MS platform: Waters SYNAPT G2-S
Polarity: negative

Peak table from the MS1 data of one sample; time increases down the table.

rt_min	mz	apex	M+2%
4.30	171.102	1.8e3	-
4.30	545.200	6.2e2	-
4.30	626.223	4.9e2	-
4.30	604.241	4.8e2	-
4.30	242.996	4.3e2	-
4.30	295.154	4.2e2	-
4.30	323.060	3.8e2	-
4.30	213.005	2.4e2	-
4.30	445.211	2.4e2	-
4.31	793.364	4.1e3	-
4.31	254.140	1.4e3	-
4.31	515.145	1.1e3	-
4.31	153.092	9.6e2	-
4.31	469.146	8.1e2	-
4.31	485.111	7.9e2	-
4.31	373.149	7.4e2	-
4.31	431.192	4.6e2	-
4.31	521.163	4.6e2	-
4.31	443.145	4.6e2	-
4.31	314.061	3.9e2	-
4.31	404.174	3.5e2	-
4.31	433.113	3.2e2	-
4.31	270.070	2.9e2	-
4.31	280.072	2.4e2	-
4.31	346.158	2.4e2	-
4.33	219.064	6.0e2	-
4.33	236.082	5.5e2	-
4.33	271.118	5.3e2	-
4.33	291.090	3.7e2	-
4.33	351.006	3.5e2	-
4.33	386.148	3.2e2	-
4.33	461.074	2.8e2	-
4.33	226.029	2.6e2	-
4.33	447.224	2.4e2	-
4.35	277.129	2.6e3	-
4.35	243.080	1.7e3	-
4.35	227.130	5.9e2	-
4.35	315.180	5.6e2	-
4.35	311.068	5.2e2	-
4.35	597.290	4.0e2	-
4.35	351.094	3.1e2	-
4.35	294.138	2.9e2	-
4.35	348.145	2.7e2	-
4.36	385.150	2.0e3	-
4.36	284.150	1.7e3	-
4.36	292.116	1.2e3	-
4.36	347.134	1.1e3	-
4.36	199.097	9.7e2	-
4.36	557.134	8.0e2	-
4.36	221.080	7.0e2	-
4.36	201.112	6.4e2	-
4.36	413.108	5.0e2	-
4.36	157.123	4.6e2	-
4.36	280.117	4.1e2	-
4.36	271.063	3.3e2	-
4.36	237.112	3.0e2	-
4.36	139.113	2.4e2	-
4.36	344.117	2.4e2	-
4.38	485.168	1.3e3	-
4.38	155.107	8.6e2	-
4.38	193.036	6.9e2	-
4.38	489.067	6.8e2	-
4.38	257.100	6.8e2	-
4.38	405.177	6.7e2	-
4.38	244.155	5.1e2	-
4.38	277.165	4.7e2	-
4.38	289.111	3.1e2	-
4.38	313.125	2.8e2	-
4.38	363.204	2.6e2	-
4.40	321.156	4.0e3	8
4.40	459.093	2.4e3	-
4.40	245.139	8.7e2	-
4.40	481.075	6.0e2	-
4.40	130.965	5.0e2	-
4.40	327.108	4.8e2	-
4.40	223.061	3.4e2	-
4.40	325.166	3.1e2	-
4.40	231.160	2.7e2	-
4.40	391.142	2.4e2	-
4.43	223.097	1.2e3	-
4.43	306.138	1.0e3	-
4.43	265.144	9.3e2	-
4.43	656.299	8.6e2	-
4.43	409.208	6.7e2	-
4.43	633.295	5.0e2	-
4.43	256.119	4.5e2	-
4.43	637.135	3.9e2	-
4.43	256.155	3.9e2	-
4.43	145.930	2.8e2	-
4.43	417.174	2.4e2	-
4.44	435.224	2.8e3	-
4.44	254.103	1.9e3	-
4.44	449.109	1.8e3	-
4.44	174.956	8.8e2	-
4.44	409.206	5.8e2	-
4.44	529.134	5.6e2	-
4.44	150.056	5.0e2	-
4.44	461.203	5.0e2	-
4.44	565.156	4.7e2	-
4.44	349.200	3.6e2	-
